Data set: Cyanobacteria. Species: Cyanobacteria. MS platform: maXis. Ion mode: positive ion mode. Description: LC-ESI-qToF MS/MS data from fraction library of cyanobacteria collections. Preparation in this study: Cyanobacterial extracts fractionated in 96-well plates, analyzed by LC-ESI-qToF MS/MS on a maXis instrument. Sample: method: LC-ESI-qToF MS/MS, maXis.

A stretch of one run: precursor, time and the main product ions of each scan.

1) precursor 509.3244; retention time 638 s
172.1230(584)
226.9479(350)
256.2652(623)
284.2971(311)
285.8546(571)
286.0398(506)
305.1596(454)
306.8969(467)
308.8857(428)
312.7970(506)
371.1593(519)
374.8777(454)
376.8804(675)
394.2357(714)
441.2898(467)
451.7961(467)
466.5397(480)
469.3728(454)
471.1026(519)
473.0972(506)
489.4050(467)
493.5549(311)
506.5623(999)
507.3600(532)
507.5690(337)

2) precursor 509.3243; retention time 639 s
98.9176(457)
149.0667(614)
157.9109(445)
193.1521(553)
213.0444(614)
226.9503(927)
269.9700(529)
306.8960(674)
309.1896(421)
318.7850(469)
346.7802(361)
353.7920(541)
362.9332(481)
371.7062(710)
414.7751(433)
439.1491(590)
439.3197(421)
439.3698(494)
441.3010(626)
451.8312(481)
471.8051(409)
481.8081(494)
491.3325(469)
492.5425(566)
506.3801(553)
506.5614(999)
507.3915(541)
507.5229(421)

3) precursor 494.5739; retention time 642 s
158.9596(178)
213.1422(183)
226.9495(811)
242.2915(136)
256.2616(183)
270.3127(211)
286.9826(183)
294.9240(150)
318.7809(174)
320.8703(249)
326.8880(216)
362.9324(192)
381.2976(169)
386.9617(192)
387.1223(230)
449.3491(183)
451.3558(183)
460.2833(211)
471.8028(258)
492.2992(127)
492.5484(999)

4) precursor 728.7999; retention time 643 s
158.9649(53)
182.8985(70)
184.8877(57)
226.9467(240)
227.9640(84)
252.8781(177)
253.8703(75)
271.9017(67)
301.1668(60)
352.9111(57)
400.8146(64)
441.3266(67)
456.8309(107)
459.8820(131)
498.9212(63)
514.3545(60)
524.5931(63)
559.1242(58)
592.8060(69)
648.9430(55)
685.4344(999)
686.4368(553)
687.4395(217)
687.7311(61)
688.4799(70)
689.7369(58)
704.4628(61)
726.4698(55)

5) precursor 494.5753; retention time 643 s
107.9660(109)
125.1290(141)
158.9674(259)
202.0960(109)
226.9502(999)
227.9068(118)
246.1359(83)
256.2934(86)
270.3188(90)
284.8286(90)
291.1550(111)
294.9411(127)
303.8358(95)
310.8738(113)
317.7937(95)
357.0323(118)
362.9261(199)
381.2986(146)
386.1790(99)
423.2638(113)
425.3429(86)
442.2093(113)
465.5162(88)
465.7825(178)
469.8041(95)
489.8086(146)
492.2957(113)
492.5471(710)

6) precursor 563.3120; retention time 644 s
158.9621(772)
203.0393(275)
226.9500(820)
236.0858(239)
283.2889(239)
288.9111(239)
289.9099(269)
362.8513(257)
362.9234(862)
405.2178(281)
421.2245(275)
430.9085(999)
433.1967(329)
434.1903(239)
435.2559(311)
447.2161(676)
448.2864(251)
458.6748(329)
473.2306(329)
476.9181(479)
492.1025(353)
519.2700(245)
520.2667(245)
534.2544(245)
535.2700(610)
536.2693(520)
536.3057(496)
561.4726(323)

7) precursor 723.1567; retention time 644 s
130.1591(51)
158.9632(92)
184.8822(65)
226.8864(55)
226.9508(61)
250.8831(55)
288.9348(51)
339.8575(48)
387.2476(63)
396.2134(52)
420.8796(55)
430.9059(47)
447.9139(50)
465.2328(51)
467.5281(52)
516.9035(50)
566.8911(48)
590.7919(51)
617.4077(58)
650.7797(50)
658.8167(48)
685.4340(999)
686.4343(236)
687.4382(55)
704.4456(58)
719.4670(73)
719.8184(48)
723.1492(128)

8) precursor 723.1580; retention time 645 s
107.9659(66)
158.9705(81)
207.1155(59)
221.8305(53)
226.8747(57)
226.9496(53)
243.9894(53)
291.1147(59)
309.7908(56)
320.8744(53)
321.1668(75)
356.8260(56)
420.8927(65)
438.5093(71)
447.9137(149)
491.3353(53)
524.8264(63)
554.2879(69)
595.3734(60)
656.8573(71)
685.2237(56)
685.4340(999)
685.6749(53)
686.4381(512)
687.3824(56)
687.4420(50)
704.4150(56)
704.4520(56)

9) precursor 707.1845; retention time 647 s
149.0176(615)
159.9705(599)
226.9530(999)
234.9285(584)
258.2796(584)
301.1748(553)
362.9215(553)
373.0762(707)
404.9099(569)
430.9181(538)
431.9156(461)
432.0893(646)
432.9167(523)
466.5293(984)
467.5396(384)
511.0607(584)
522.5990(615)
567.8943(461)
622.4088(661)
661.1697(830)
673.3651(599)
705.4915(584)

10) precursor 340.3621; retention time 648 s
153.1396(296)
165.1624(206)
185.1693(167)
208.1075(258)
259.7913(191)
265.2477(196)
295.2209(177)
301.9238(177)
302.2420(244)
321.3277(191)
338.1572(172)
338.3360(999)

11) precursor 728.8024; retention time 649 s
158.9699(74)
184.8877(59)
226.9492(142)
252.8715(68)
268.8972(73)
318.8662(86)
320.8662(94)
359.1529(62)
363.2382(74)
377.3320(59)
387.1184(61)
388.2824(67)
455.2923(58)
456.8316(103)
457.0097(58)
540.3600(67)
549.2612(58)
592.8112(71)
668.7188(61)
683.4734(62)
684.0095(61)
685.2750(67)
685.4304(888)
686.4413(999)
687.4367(165)
725.1538(70)
726.1408(107)
727.1495(85)

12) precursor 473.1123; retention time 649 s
116.0491(193)
128.1460(43)
172.1128(105)
174.1077(49)
192.0574(41)
200.9520(196)
226.9518(66)
230.1057(53)
256.9152(43)
262.8447(44)
265.2736(51)
269.8609(43)
270.0310(43)
286.0371(83)
306.8896(51)
338.0400(63)
363.7694(44)
374.9079(55)
377.3404(70)
389.2752(54)
395.1722(62)
407.0148(42)
444.0235(43)
444.7368(58)
470.6536(43)
471.1025(999)
471.3251(270)
471.3676(92)
